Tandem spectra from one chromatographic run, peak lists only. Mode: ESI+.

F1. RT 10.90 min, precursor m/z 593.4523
mzs: [181.043, 196.093, 225.109, 226.114, 289.250, 590.460, 590.532, 591.483, 591.522, 593.460]
intensities: [6.2, 5.9, 100.0, 22.1, 6.7, 10.0, 9.1, 9.0, 11.4, 50.6]

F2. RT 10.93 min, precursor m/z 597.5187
mzs: [158.969, 226.952, 256.266, 311.306, 312.327, 344.291, 579.594, 595.267, 595.476, 597.525]
intensities: [9.5, 15.6, 7.3, 6.7, 9.8, 8.7, 7.0, 7.0, 12.9, 100.0]

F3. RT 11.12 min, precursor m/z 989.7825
mzs: [158.966, 226.917, 226.955, 243.941, 294.938, 850.662, 850.696, 851.688, 987.774, 989.794]
intensities: [14.9, 8.2, 51.6, 6.1, 6.6, 8.4, 10.7, 6.2, 8.4, 100.0]

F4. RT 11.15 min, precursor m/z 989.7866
mzs: [158.970, 226.940, 243.944, 301.150, 850.684, 851.585, 851.664, 987.438, 987.767, 989.783]
intensities: [2.7, 10.3, 4.2, 2.8, 5.4, 3.6, 3.9, 2.8, 4.8, 100.0]

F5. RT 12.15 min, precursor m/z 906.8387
mzs: [158.968, 226.952, 294.933, 362.862, 362.924, 430.907, 584.305, 839.531, 840.541, 841.536]
intensities: [10.9, 100.0, 12.6, 8.3, 26.4, 25.1, 11.5, 9.5, 23.9, 10.9]

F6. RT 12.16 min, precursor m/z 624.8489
mzs: [158.964, 200.955, 216.923, 226.949, 477.996, 540.003, 558.018, 621.903, 622.031, 623.041]
intensities: [11.2, 14.9, 8.5, 22.6, 5.7, 26.3, 7.4, 5.8, 100.0, 21.3]

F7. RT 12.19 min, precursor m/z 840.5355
mzs: [158.965, 226.950, 294.938, 362.919, 430.918, 582.292, 584.292, 585.299, 838.529, 840.543]
intensities: [15.1, 100.0, 11.4, 20.6, 16.1, 8.8, 24.6, 8.5, 11.9, 40.0]

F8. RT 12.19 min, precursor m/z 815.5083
mzs: [184.072, 200.954, 226.951, 227.956, 294.945, 336.924, 524.282, 526.295, 813.483, 815.505]
intensities: [47.4, 59.8, 28.1, 11.6, 11.8, 26.6, 15.8, 15.3, 33.9, 100.0]

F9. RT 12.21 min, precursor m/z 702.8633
mzs: [158.964, 200.957, 226.951, 227.957, 228.955, 294.928, 362.848, 362.924, 430.879, 430.915]
intensities: [21.7, 1.1, 100.0, 3.2, 1.2, 3.2, 1.2, 12.7, 1.1, 4.2]

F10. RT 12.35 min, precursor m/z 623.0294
mzs: [331.954, 393.966, 415.971, 455.991, 475.990, 477.986, 540.004, 541.011, 558.018, 623.028]
intensities: [23.0, 22.7, 14.8, 28.2, 21.9, 36.0, 92.2, 20.7, 29.1, 100.0]

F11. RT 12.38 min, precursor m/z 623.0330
mzs: [331.954, 393.971, 415.970, 455.983, 475.976, 477.979, 540.007, 540.997, 558.019, 623.031]
intensities: [17.8, 25.3, 24.0, 21.2, 22.4, 43.9, 100.0, 15.9, 38.3, 95.7]

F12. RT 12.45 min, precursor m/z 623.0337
mzs: [393.970, 413.975, 415.969, 455.988, 475.994, 477.992, 540.007, 541.013, 558.014, 623.035]
intensities: [22.7, 13.0, 10.9, 16.8, 18.2, 34.4, 84.7, 9.9, 30.9, 100.0]

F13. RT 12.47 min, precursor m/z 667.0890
mzs: [108.056, 245.085, 338.844, 540.005, 558.036, 621.955, 622.028, 622.841, 623.038, 659.494]
intensities: [5.5, 7.2, 6.0, 10.3, 5.8, 20.5, 100.0, 5.8, 14.9, 6.6]

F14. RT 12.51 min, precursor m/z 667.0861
mzs: [184.074, 226.886, 242.930, 301.137, 478.013, 621.914, 622.029, 622.918, 623.013, 623.045]
intensities: [4.1, 4.2, 4.1, 8.0, 4.8, 5.3, 100.0, 4.3, 16.6, 12.2]

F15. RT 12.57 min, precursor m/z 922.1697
mzs: [301.063, 301.140, 302.071, 302.144, 307.005, 622.039, 644.003, 775.186, 884.073, 922.173]
intensities: [5.0, 100.0, 3.6, 16.8, 3.3, 5.1, 4.7, 3.3, 2.9, 3.1]

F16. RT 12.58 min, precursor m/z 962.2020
mzs: [171.012, 245.023, 245.077, 246.087, 341.175, 342.169, 343.173, 382.197, 622.034, 644.036]
intensities: [2.9, 4.1, 40.5, 3.0, 100.0, 16.9, 4.4, 3.2, 4.6, 2.9]

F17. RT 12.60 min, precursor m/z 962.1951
mzs: [245.080, 246.077, 247.091, 289.028, 341.173, 342.173, 343.202, 383.196, 622.040, 677.187]
intensities: [44.6, 6.5, 3.2, 3.5, 100.0, 19.6, 5.6, 3.8, 4.7, 3.3]

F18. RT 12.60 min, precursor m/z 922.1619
mzs: [107.074, 279.046, 299.120, 301.140, 302.107, 302.141, 303.159, 622.014, 622.046, 627.237]
intensities: [1.9, 2.0, 2.3, 100.0, 4.5, 11.3, 2.3, 2.2, 2.8, 2.1]

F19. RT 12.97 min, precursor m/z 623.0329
mzs: [393.970, 413.975, 415.972, 455.990, 475.991, 477.989, 540.005, 541.004, 558.015, 623.033]
intensities: [20.3, 13.3, 12.1, 17.3, 22.3, 37.0, 100.0, 13.6, 31.0, 96.6]

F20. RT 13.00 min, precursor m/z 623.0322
mzs: [393.972, 413.980, 415.968, 455.987, 475.991, 477.989, 540.006, 541.006, 558.014, 623.031]
intensities: [22.1, 14.2, 12.8, 25.3, 21.3, 45.9, 100.0, 13.2, 31.6, 90.0]

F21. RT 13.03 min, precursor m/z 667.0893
mzs: [246.082, 341.167, 342.169, 395.940, 540.014, 558.008, 621.879, 622.022, 623.009, 624.038]
intensities: [7.0, 5.7, 4.9, 4.8, 12.2, 5.3, 4.9, 100.0, 14.3, 5.9]

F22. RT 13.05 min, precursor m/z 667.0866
mzs: [245.080, 301.138, 330.995, 341.176, 415.958, 540.011, 621.919, 622.028, 623.001, 623.040]
intensities: [19.4, 12.8, 8.1, 16.0, 8.4, 11.7, 12.9, 100.0, 9.1, 14.4]

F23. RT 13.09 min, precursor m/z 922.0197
mzs: [301.038, 301.141, 302.149, 303.151, 353.163, 621.986, 622.032, 644.007, 644.045, 922.022]
intensities: [3.5, 100.0, 11.0, 5.0, 3.3, 4.9, 4.7, 7.1, 4.8, 58.8]

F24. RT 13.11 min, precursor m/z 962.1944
mzs: [107.049, 245.079, 246.086, 256.917, 341.080, 341.167, 342.124, 342.183, 710.656]
intensities: [5.2, 44.6, 10.1, 5.2, 5.6, 100.0, 5.4, 19.5, 5.1]

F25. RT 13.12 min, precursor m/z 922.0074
mzs: [301.055, 301.139, 302.138, 342.159, 622.015, 644.009, 922.000]
intensities: [3.2, 100.0, 11.7, 4.3, 3.6, 16.8, 47.3]

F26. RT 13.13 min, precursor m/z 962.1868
mzs: [171.007, 245.078, 246.084, 341.173, 342.179, 644.013]
intensities: [4.6, 34.5, 7.6, 100.0, 27.8, 5.2]

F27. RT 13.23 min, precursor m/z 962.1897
mzs: [245.026, 245.075, 303.180, 341.111, 341.170, 342.116, 342.174, 621.973, 622.047]
intensities: [6.4, 51.1, 5.4, 18.0, 100.0, 6.5, 23.9, 6.5, 8.7]

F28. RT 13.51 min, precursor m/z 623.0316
mzs: [331.954, 393.969, 413.977, 415.971, 455.986, 475.994, 477.989, 540.005, 558.018, 623.031]
intensities: [12.6, 23.3, 16.5, 12.8, 19.6, 20.6, 42.4, 100.0, 34.6, 90.8]

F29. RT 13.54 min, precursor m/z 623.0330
mzs: [331.955, 393.970, 413.979, 415.971, 455.986, 475.994, 477.987, 540.006, 558.016, 623.032]
intensities: [12.8, 24.2, 15.1, 15.5, 24.7, 25.0, 40.6, 100.0, 35.0, 89.2]

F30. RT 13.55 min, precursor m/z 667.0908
mzs: [245.076, 246.082, 301.140, 455.977, 540.006, 602.016, 621.693, 621.942, 622.031, 623.032]
intensities: [6.5, 7.5, 7.6, 9.4, 11.9, 9.4, 8.3, 14.6, 100.0, 13.7]

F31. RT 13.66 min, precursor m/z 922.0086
mzs: [301.140, 302.141, 643.956, 644.019, 692.820, 922.012]
intensities: [100.0, 9.9, 6.7, 16.5, 5.9, 89.0]

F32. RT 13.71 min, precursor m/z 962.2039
mzs: [153.065, 208.134, 245.078, 246.088, 341.175, 342.120, 342.175, 344.855, 382.177, 622.022]
intensities: [5.2, 6.3, 38.0, 5.6, 100.0, 5.7, 26.4, 5.4, 5.7, 5.2]

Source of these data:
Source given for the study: animalia
Instrument: maXis
Preparation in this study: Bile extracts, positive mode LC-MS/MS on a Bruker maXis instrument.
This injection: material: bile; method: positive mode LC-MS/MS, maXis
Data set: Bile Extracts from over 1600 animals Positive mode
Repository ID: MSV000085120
